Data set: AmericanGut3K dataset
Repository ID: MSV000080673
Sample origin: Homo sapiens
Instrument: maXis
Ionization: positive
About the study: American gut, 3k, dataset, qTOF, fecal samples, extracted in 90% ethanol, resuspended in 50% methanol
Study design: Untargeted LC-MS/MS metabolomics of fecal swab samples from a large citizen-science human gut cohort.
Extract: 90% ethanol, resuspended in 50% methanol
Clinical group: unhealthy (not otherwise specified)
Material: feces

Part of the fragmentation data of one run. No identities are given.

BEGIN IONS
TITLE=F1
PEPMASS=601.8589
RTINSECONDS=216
87.043 9
89.058 36
117.093 7
133.084 44
134.089 5
144.077 14
166.093 11
177.111 33
210.119 7
232.131 7
243.123 4
254.142 16
274.181 5
276.159 12
298.171 4
463.250 6
479.245 4
571.817 4
590.866 13
591.368 14
591.871 7
593.348 42
593.841 25
594.346 12
594.849 4
599.379 14
599.885 14
601.858 100
END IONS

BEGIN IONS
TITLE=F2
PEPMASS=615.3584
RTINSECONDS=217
89.059 71
117.088 5
124.081 9
133.085 100
144.076 24
155.096 5
166.089 17
177.113 38
188.101 23
210.115 23
221.138 22
232.128 25
243.119 5
243.152 10
252.167 6
254.144 21
265.168 17
276.156 16
283.170 7
298.164 9
595.322 5
604.365 6
611.832 12
612.333 18
612.882 6
613.345 8
613.380 10
615.358 13
END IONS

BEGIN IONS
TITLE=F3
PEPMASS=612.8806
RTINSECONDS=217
89.058 100
90.061 12
117.090 9
133.086 78
144.079 10
155.098 10
166.086 12
175.096 9
177.112 55
188.104 25
199.128 10
210.114 15
221.137 39
232.133 29
254.142 17
276.156 15
296.199 7
298.167 8
344.172 10
359.162 8
468.256 11
469.248 11
593.332 11
604.369 11
604.866 12
609.853 9
611.327 63
612.881 26
END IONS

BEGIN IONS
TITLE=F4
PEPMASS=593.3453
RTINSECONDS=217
87.042 25
89.059 100
90.062 11
124.079 39
133.087 67
144.078 23
166.091 27
177.113 90
188.107 40
199.124 18
210.117 18
221.097 11
221.138 26
232.134 21
243.133 15
243.153 25
254.141 18
276.154 19
295.690 26
298.164 11
309.204 10
373.244 11
589.817 19
590.314 13
590.819 12
590.855 12
591.355 10
593.341 15
END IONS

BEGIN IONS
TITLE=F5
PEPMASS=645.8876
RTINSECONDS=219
89.058 31
102.067 6
133.085 40
144.079 12
155.100 4
166.092 11
177.111 14
199.126 7
210.116 8
219.125 5
221.141 9
230.151 5
232.131 9
243.150 6
276.159 10
283.174 4
305.152 5
309.198 6
634.906 7
635.392 16
635.904 5
637.373 25
637.867 16
638.386 7
643.405 15
643.908 11
644.009 5
645.886 100
END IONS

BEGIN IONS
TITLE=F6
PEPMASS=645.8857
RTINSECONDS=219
87.042 4
89.059 36
117.091 4
133.085 31
144.076 8
166.092 10
177.114 30
188.105 4
193.048 4
195.126 4
200.128 4
210.112 5
221.139 4
232.136 5
276.160 8
309.189 4
320.182 6
507.280 4
613.344 4
634.896 18
635.401 15
637.373 39
637.878 23
638.375 16
643.406 20
643.913 13
644.012 7
645.887 100
END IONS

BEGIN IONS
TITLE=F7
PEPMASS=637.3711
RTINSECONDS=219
87.042 12
89.058 100
131.067 6
133.084 60
144.077 17
166.092 27
177.112 22
188.103 29
199.128 7
200.129 7
201.110 7
210.117 32
221.140 23
232.131 20
243.153 22
252.162 11
254.139 8
265.164 19
276.157 14
298.675 7
320.183 8
327.198 7
633.834 17
634.316 8
634.397 7
634.898 9
635.398 10
637.374 20
END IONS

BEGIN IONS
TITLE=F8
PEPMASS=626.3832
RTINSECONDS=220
80.055 7
87.042 4
89.058 31
133.085 46
144.079 5
155.098 6
177.113 33
195.116 4
221.138 11
243.151 7
243.940 4
245.936 13
247.932 6
265.164 7
277.096 4
323.166 18
324.162 4
341.170 10
353.217 6
394.965 6
540.998 9
622.029 9
623.031 100
623.973 5
624.034 33
END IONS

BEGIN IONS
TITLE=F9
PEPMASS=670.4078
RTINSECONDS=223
87.044 16
89.057 89
102.069 21
117.090 17
131.072 14
133.054 10
133.084 85
155.104 11
175.089 10
177.113 100
194.053 8
199.125 9
210.116 10
219.123 11
221.136 43
237.073 8
243.150 21
244.157 9
265.165 18
287.176 21
353.213 9
397.244 9
590.311 9
613.168 8
659.385 14
667.376 20
667.898 25
668.403 35
END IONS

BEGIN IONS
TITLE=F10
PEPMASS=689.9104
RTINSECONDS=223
87.046 6
89.059 46
117.088 7
133.085 51
134.091 11
146.090 7
177.113 38
221.139 12
252.165 6
265.178 11
276.155 13
298.164 9
439.493 8
483.796 7
494.095 8
597.107 8
615.350 7
638.740 7
646.661 8
678.929 13
679.417 8
679.933 8
681.390 22
681.899 19
682.411 7
687.434 33
687.932 24
689.908 100
END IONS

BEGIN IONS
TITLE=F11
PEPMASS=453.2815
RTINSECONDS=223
80.053 5
87.046 6
89.059 100
102.067 9
124.080 40
133.085 83
134.087 11
138.022 5
142.083 7
144.077 24
146.094 14
146.913 6
151.076 7
155.098 27
165.071 9
166.094 16
168.105 9
173.078 8
177.112 84
188.102 36
199.126 21
199.899 6
210.116 9
221.141 12
250.805 6
291.210 6
323.839 5
393.219 6
END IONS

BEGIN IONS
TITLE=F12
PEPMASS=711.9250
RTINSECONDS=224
89.059 57
102.068 6
124.080 11
133.085 43
157.013 8
177.115 32
193.050 6
203.125 6
232.135 12
235.089 7
263.094 6
283.168 8
339.717 10
475.229 10
485.007 7
528.312 7
665.534 7
680.266 7
700.943 9
701.435 8
703.419 26
704.058 7
708.462 18
709.442 41
709.894 9
709.958 37
710.302 6
711.923 100
END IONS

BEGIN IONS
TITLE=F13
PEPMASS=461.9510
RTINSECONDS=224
80.055 32
87.043 8
89.058 58
102.066 27
111.073 7
124.080 29
131.069 7
133.085 100
144.073 6
146.093 29
155.100 50
155.167 8
163.091 5
166.095 7
168.105 7
177.113 56
188.104 8
199.121 10
221.116 6
221.140 18
232.129 4
243.152 6
254.145 8
265.173 5
266.175 4
289.224 6
307.172 6
354.097 5
END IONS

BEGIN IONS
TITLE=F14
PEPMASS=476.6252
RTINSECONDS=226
80.055 24
87.043 10
89.059 80
91.072 4
102.068 41
117.089 5
124.080 17
131.073 7
133.085 100
144.075 6
146.093 23
155.100 53
175.094 7
177.112 62
178.118 10
188.104 5
199.127 24
221.137 20
243.154 5
END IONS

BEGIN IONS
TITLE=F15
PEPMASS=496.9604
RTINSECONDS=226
80.053 14
87.041 21
89.059 78
102.068 39
111.072 7
117.090 13
124.080 24
131.069 7
133.085 100
142.095 7
144.079 25
146.094 25
155.098 15
166.089 29
168.113 7
177.111 78
188.104 22
199.123 20
200.132 7
210.121 9
221.139 28
232.129 10
243.147 10
251.078 10
254.152 7
265.164 9
437.234 8
494.292 11
END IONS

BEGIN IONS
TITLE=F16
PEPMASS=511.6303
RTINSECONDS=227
87.041 16
89.058 100
124.078 9
133.085 100
144.078 33
155.099 14
166.090 34
177.113 99
178.114 13
188.102 22
210.121 15
215.126 14
221.138 14
232.131 25
235.793 14
254.141 29
277.091 10
283.176 10
294.836 10
416.730 11
481.263 9
498.305 8
505.953 16
END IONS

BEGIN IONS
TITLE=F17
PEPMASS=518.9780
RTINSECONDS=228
89.059 100
131.067 9
133.087 66
144.077 24
146.070 6
155.097 9
166.089 26
168.106 10
175.091 7
177.115 49
178.116 6
188.104 32
191.768 9
199.124 17
210.117 13
221.134 18
232.127 18
254.139 17
265.158 6
272.833 7
276.157 15
358.176 7
391.188 8
481.276 13
504.847 6
END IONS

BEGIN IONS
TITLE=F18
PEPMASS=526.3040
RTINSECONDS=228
89.058 63
102.068 23
117.090 17
133.085 100
134.086 21
144.075 53
147.037 20
155.099 20
166.088 59
177.115 85
188.103 93
191.769 20
199.097 15
210.115 23
221.120 21
221.137 19
232.127 31
243.144 27
254.144 21
265.165 22
276.149 19
279.819 45
283.174 21
287.167 15
452.231 15
522.973 15
END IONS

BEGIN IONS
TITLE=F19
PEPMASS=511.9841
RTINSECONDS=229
80.052 26
89.058 100
102.068 28
103.037 6
124.079 15
133.086 74
144.079 23
146.100 6
151.068 6
155.098 41
162.083 7
166.096 17
177.112 54
185.092 7
196.063 7
199.126 27
207.790 7
210.120 40
213.790 6
219.121 9
221.141 14
236.130 7
243.156 9
248.003 6
277.167 7
289.167 7
353.219 6
508.956 6
END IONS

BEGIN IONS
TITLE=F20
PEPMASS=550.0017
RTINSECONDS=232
80.054 13
87.043 21
89.058 78
102.068 26
124.079 21
131.070 4
133.085 100
146.093 18
155.100 34
164.103 7
166.091 8
168.105 6
175.098 5
177.112 64
178.113 5
188.099 9
190.120 11
199.125 21
210.113 6
221.139 26
243.148 8
244.825 5
254.144 5
263.141 4
265.167 10
307.163 4
353.216 5
547.360 5
END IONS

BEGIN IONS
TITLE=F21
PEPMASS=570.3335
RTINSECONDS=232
80.054 10
87.044 24
89.058 68
90.059 10
117.089 22
124.079 10
133.085 100
146.094 11
155.099 11
166.090 22
171.022 9
177.111 49
178.115 16
188.104 19
210.115 18
221.137 35
232.097 9
232.131 20
239.149 9
254.141 11
265.157 14
331.971 9
418.250 9
450.072 14
562.657 14
563.346 14
564.661 22
570.329 20
END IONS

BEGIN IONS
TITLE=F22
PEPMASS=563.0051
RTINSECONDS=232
80.053 14
89.058 87
90.062 15
102.070 9
107.070 10
117.085 16
133.085 100
144.077 22
146.092 18
153.023 8
155.094 13
166.093 28
175.097 15
177.113 73
189.045 11
221.137 26
231.099 9
232.108 9
233.142 10
243.150 10
254.143 16
265.162 18
276.151 14
283.186 11
294.836 17
307.163 10
393.227 10
563.010 13
END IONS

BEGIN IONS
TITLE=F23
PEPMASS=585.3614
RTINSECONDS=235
87.042 13
89.058 47
102.067 22
117.089 22
124.080 13
131.070 10
133.085 94
144.075 15
146.097 22
155.096 15
161.114 11
166.092 14
168.108 16
177.112 100
199.096 18
199.122 12
210.118 15
211.117 15
215.129 12
221.137 20
243.167 10
254.140 13
265.163 13
270.837 12
301.843 14
493.754 12
533.207 10
582.342 11
END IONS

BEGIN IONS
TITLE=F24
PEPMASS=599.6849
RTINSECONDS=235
89.058 76
102.068 18
113.058 17
124.079 19
133.083 100
144.076 17
166.095 19
174.112 15
175.097 19
177.109 42
178.113 23
188.107 41
199.127 43
210.121 15
221.139 27
232.130 41
243.152 24
254.144 21
262.125 16
265.163 14
273.841 17
320.172 15
398.255 15
481.261 16
570.862 16
592.687 16
594.043 16
594.341 17
END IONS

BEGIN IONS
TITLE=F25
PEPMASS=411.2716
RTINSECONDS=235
84.954 6
124.079 10
144.060 7
150.136 9
176.984 7
182.154 8
199.128 6
200.133 10
209.052 8
227.124 7
239.098 6
247.066 6
257.936 6
265.077 6
267.212 7
276.891 6
294.149 7
333.269 7
337.204 10
339.007 7
349.199 9
351.251 9
357.156 6
374.068 7
393.261 11
395.959 7
409.149 11
411.269 100
END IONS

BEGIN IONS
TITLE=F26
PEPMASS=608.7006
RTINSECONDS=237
87.042 14
89.058 100
90.064 16
102.067 15
107.070 8
113.055 8
117.089 9
124.080 22
131.068 8
133.085 64
144.070 11
146.094 21
155.100 28
166.091 10
168.110 12
175.097 13
177.111 85
178.114 11
180.104 12
199.126 32
221.139 51
243.150 20
265.167 16
303.169 20
359.250 9
397.244 8
482.800 8
605.350 8
END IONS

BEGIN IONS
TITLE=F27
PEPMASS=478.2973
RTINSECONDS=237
89.056 24
102.067 12
124.083 23
133.086 17
134.072 9
136.082 10
140.996 10
143.069 9
155.102 11
174.062 10
177.114 25
188.103 11
221.106 14
227.188 11
230.966 9
232.118 22
248.016 12
251.808 10
256.153 10
276.167 10
283.174 9
362.733 9
380.327 88
381.338 54
383.178 12
398.338 11
475.259 17
478.303 100
END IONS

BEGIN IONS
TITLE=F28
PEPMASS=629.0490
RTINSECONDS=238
80.053 11
89.058 69
107.076 13
113.057 10
124.078 12
133.061 10
133.086 100
146.094 19
153.094 12
161.102 10
164.102 10
166.981 10
177.111 30
210.113 10
221.139 23
221.208 12
233.131 10
243.155 17
251.147 14
265.161 22
283.064 12
345.194 12
491.072 10
505.287 10
601.664 10
621.340 14
621.704 14
623.654 11
END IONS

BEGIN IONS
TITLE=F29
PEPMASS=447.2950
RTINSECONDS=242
81.069 2
99.078 2
132.074 2
133.084 2
145.106 3
146.028 2
149.134 2
168.097 2
185.098 3
194.091 2
213.114 3
218.102 3
251.119 2
270.198 2
272.208 2
277.091 2
296.188 2
353.222 2
365.128 3
383.133 3
428.265 3
428.316 35
429.321 5
430.330 5
444.319 5
445.124 2
445.294 2
447.294 100
END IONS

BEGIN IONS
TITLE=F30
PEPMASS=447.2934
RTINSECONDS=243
102.090 2
128.072 3
145.104 3
149.131 2
156.106 4
161.131 2
203.069 2
221.143 2
234.108 2
262.045 2
266.311 3
271.211 4
273.218 3
329.135 2
341.093 2
348.976 2
352.161 2
357.111 2
403.121 2
411.923 2
427.291 3
428.316 22
429.327 7
430.347 2
434.940 2
436.313 2
444.161 2
447.296 100
END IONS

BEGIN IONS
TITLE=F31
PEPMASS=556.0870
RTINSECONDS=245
80.053 38
87.043 39
89.058 70
95.049 9
102.066 16
103.037 9
124.079 10
133.085 100
134.975 9
142.940 18
146.094 51
155.096 16
164.105 19
177.112 39
187.088 9
188.101 9
190.125 11
196.089 10
197.027 9
199.130 13
232.129 17
243.153 15
265.144 11
344.214 10
397.244 13
484.275 10
509.019 14
553.296 16
END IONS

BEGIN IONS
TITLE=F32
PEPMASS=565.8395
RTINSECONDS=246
87.041 10
89.059 57
102.059 9
111.073 16
114.064 9
124.079 18
127.109 9
133.087 100
146.092 21
155.096 8
166.086 9
175.106 13
177.112 22
188.102 20
207.788 10
213.979 9
221.136 13
235.795 10
265.160 20
276.148 8
307.858 11
311.025 9
329.128 10
426.107 9
467.135 9
478.229 9
525.220 11
527.291 9
END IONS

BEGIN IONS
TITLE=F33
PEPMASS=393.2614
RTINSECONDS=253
143.084 8
151.014 10
167.945 5
176.123 10
184.093 11
193.154 7
212.919 8
223.073 5
227.931 5
245.980 7
248.199 7
265.936 6
269.972 11
286.803 6
293.190 13
297.217 6
299.239 6
309.147 8
314.218 7
315.117 9
331.161 8
336.152 5
337.250 5
346.864 14
357.209 5
366.149 12
391.085 6
393.260 100
END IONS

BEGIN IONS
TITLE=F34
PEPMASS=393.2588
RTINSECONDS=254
95.077 6
118.996 9
133.102 6
138.053 11
144.093 9
154.931 8
183.062 9
186.164 9
211.064 6
231.867 9
258.945 9
259.852 9
269.078 5
273.183 7
291.028 8
310.097 11
321.190 6
325.139 6
330.854 6
337.178 5
350.143 12
355.269 8
360.172 7
364.114 6
391.180 8
391.235 18
393.261 100
END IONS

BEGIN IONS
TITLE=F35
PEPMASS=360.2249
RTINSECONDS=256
97.062 22
109.064 31
121.065 11
123.080 16
133.100 12
145.101 13
147.081 15
147.121 10
159.118 9
161.098 9
171.118 12
173.093 15
173.136 10
175.116 11
185.130 10
188.118 9
199.152 8
201.128 9
203.141 9
217.163 10
255.174 16
267.176 14
295.205 56
313.217 83
314.220 37
323.201 12
341.212 43
360.224 100
END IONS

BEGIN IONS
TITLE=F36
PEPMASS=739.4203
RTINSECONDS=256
87.039 8
133.091 7
177.090 7
177.116 10
177.135 12
180.107 7
183.102 8
218.052 9
287.173 9
313.232 9
321.213 9
357.303 10
379.253 7
381.156 13
381.204 100
382.213 35
385.149 7
399.230 9
500.952 9
644.236 7
675.080 8
692.899 12
725.311 7
733.775 8
736.269 8
736.668 9
737.198 10
737.383 9
END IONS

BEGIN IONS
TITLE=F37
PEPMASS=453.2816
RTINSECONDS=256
131.085 7
133.073 7
147.102 9
155.094 10
169.152 8
195.139 9
211.147 10
224.046 6
238.132 12
249.155 19
252.905 6
271.211 6
273.145 8
320.145 9
323.653 10
332.090 7
335.148 11
354.988 12
359.134 11
371.225 8
393.154 10
395.148 8
416.246 6
433.185 10
435.222 8
450.325 10
451.280 11
453.285 100
END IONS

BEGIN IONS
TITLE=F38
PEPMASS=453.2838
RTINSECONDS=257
81.072 4
95.043 4
124.079 4
145.105 4
195.100 3
215.181 4
218.058 4
221.137 3
227.136 4
259.101 3
271.139 3
275.114 4
292.206 3
303.978 3
320.389 3
321.259 3
333.160 3
349.151 3
364.183 4
393.276 8
394.269 3
395.162 7
400.070 5
416.172 5
433.183 4
447.107 3
451.266 7
453.284 100
END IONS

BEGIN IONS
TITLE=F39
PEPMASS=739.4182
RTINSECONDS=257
133.086 6
169.120 7
175.096 7
177.107 6
177.128 7
196.926 7
199.127 6
199.175 6
262.987 6
267.017 6
284.136 7
294.126 7
308.024 8
340.203 8
342.230 8
378.173 7
381.205 100
382.212 36
399.168 11
413.234 6
417.143 6
543.275 9
568.033 7
621.268 7
643.868 7
657.363 7
736.659 7
737.398 6
END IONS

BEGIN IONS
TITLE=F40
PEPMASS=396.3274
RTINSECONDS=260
86.974 3
87.043 3
89.060 3
117.087 3
133.969 5
136.080 3
153.902 5
157.107 4
159.115 3
195.140 4
207.004 3
222.006 3
245.069 4
259.087 4
259.999 3
277.304 3
317.247 9
318.250 3
335.051 5
336.147 3
351.031 3
355.219 3
357.006 5
367.266 3
376.462 4
377.025 7
380.291 3
396.328 100
END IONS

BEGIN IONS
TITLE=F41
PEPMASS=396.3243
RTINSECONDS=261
81.072 4
84.083 4
115.956 3
117.053 3
130.063 4
131.968 4
164.146 4
165.144 3
195.137 4
204.079 3
217.074 4
236.953 3
244.147 3
259.131 4
262.111 4
267.124 3
277.143 3
305.195 4
308.911 4
318.252 4
325.128 4
353.115 4
363.213 4
377.324 3
380.234 4
389.069 4
394.306 4
396.327 100
END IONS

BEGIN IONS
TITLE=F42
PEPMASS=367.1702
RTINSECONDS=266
79.053 7
109.099 8
130.981 5
147.115 11
171.036 7
195.134 5
207.134 7
221.790 6
225.145 12
244.113 11
261.966 5
265.942 8
277.181 5
291.196 7
302.887 6
306.170 6
307.150 9
309.176 6
311.125 12
322.158 8
323.077 7
333.206 5
341.242 7
349.152 6
365.161 5
367.175 100
END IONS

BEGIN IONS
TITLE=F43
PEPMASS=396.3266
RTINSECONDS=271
121.098 3
127.107 2
128.064 2
135.112 2
149.132 5
150.128 2
152.141 1
165.146 3
185.132 2
192.172 4
218.068 2
221.115 3
228.899 3
234.138 2
253.199 2
267.140 2
277.140 2
277.229 4
278.158 2
287.100 2
310.244 2
323.384 2
324.217 3
330.363 3
340.865 3
352.985 4
394.308 3
396.327 100
END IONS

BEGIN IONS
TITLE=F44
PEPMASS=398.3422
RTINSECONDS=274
396.326 4
398.342 100
END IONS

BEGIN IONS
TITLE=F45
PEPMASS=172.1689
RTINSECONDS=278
131.932 5
144.930 6
148.020 9
149.941 16
167.949 14
172.172 100
END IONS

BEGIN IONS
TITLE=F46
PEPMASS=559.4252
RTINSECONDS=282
83.053 17
95.084 16
103.045 28
115.075 19
117.089 60
118.090 17
122.925 25
175.136 100
177.115 38
201.133 16
217.113 23
221.113 18
233.174 37
291.227 25
357.239 22
392.210 22
444.220 30
485.234 18
496.116 19
496.983 33
513.171 20
515.789 17
518.311 23
541.399 78
542.337 20
543.414 26
548.227 19
559.421 44
END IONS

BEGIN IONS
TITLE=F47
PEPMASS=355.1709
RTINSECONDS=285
102.093 13
113.061 20
123.024 15
176.130 18
223.069 18
235.136 24
241.073 13
241.104 15
247.177 15
263.976 30
266.035 30
275.836 15
287.206 19
290.248 27
299.199 27
317.216 11
353.180 20
353.307 14
355.173 100
END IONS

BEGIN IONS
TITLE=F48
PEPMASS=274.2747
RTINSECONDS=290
147.115 6
179.038 7
232.026 10
256.224 12
274.278 100
END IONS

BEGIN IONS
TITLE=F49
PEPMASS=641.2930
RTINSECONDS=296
142.944 9
164.995 7
188.109 13
193.119 7
209.039 8
234.119 7
309.184 8
313.253 10
323.063 12
338.137 8
339.026 8
343.132 100
344.135 24
345.115 8
371.172 7
372.038 7
375.203 12
377.964 7
388.240 10
393.247 11
441.213 8
525.290 7
526.320 9
531.332 8
572.276 7
620.377 8
629.704 9
638.406 13
END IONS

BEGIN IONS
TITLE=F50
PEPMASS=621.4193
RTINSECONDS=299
227.925 5
243.941 5
245.937 22
246.922 9
247.931 10
248.920 6
265.945 7
267.943 10
274.935 8
285.949 5
287.947 11
289.943 13
290.925 7
311.951 7
329.963 8
331.952 12
333.953 5
349.964 5
351.958 8
393.971 17
413.979 12
415.973 6
455.989 10
475.996 12
477.990 15
540.005 38
558.022 14
621.421 100
END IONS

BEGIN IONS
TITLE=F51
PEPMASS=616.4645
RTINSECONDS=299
117.089 64
175.128 44
182.968 32
204.970 33
212.917 25
227.927 42
244.926 28
245.934 95
247.932 61
285.952 31
287.946 28
288.932 32
289.940 49
290.923 38
311.948 24
321.143 36
331.950 59
332.937 31
351.956 29
373.966 27
393.975 77
455.990 47
475.997 45
477.983 49
540.005 51
558.012 42
599.440 81
616.473 100
END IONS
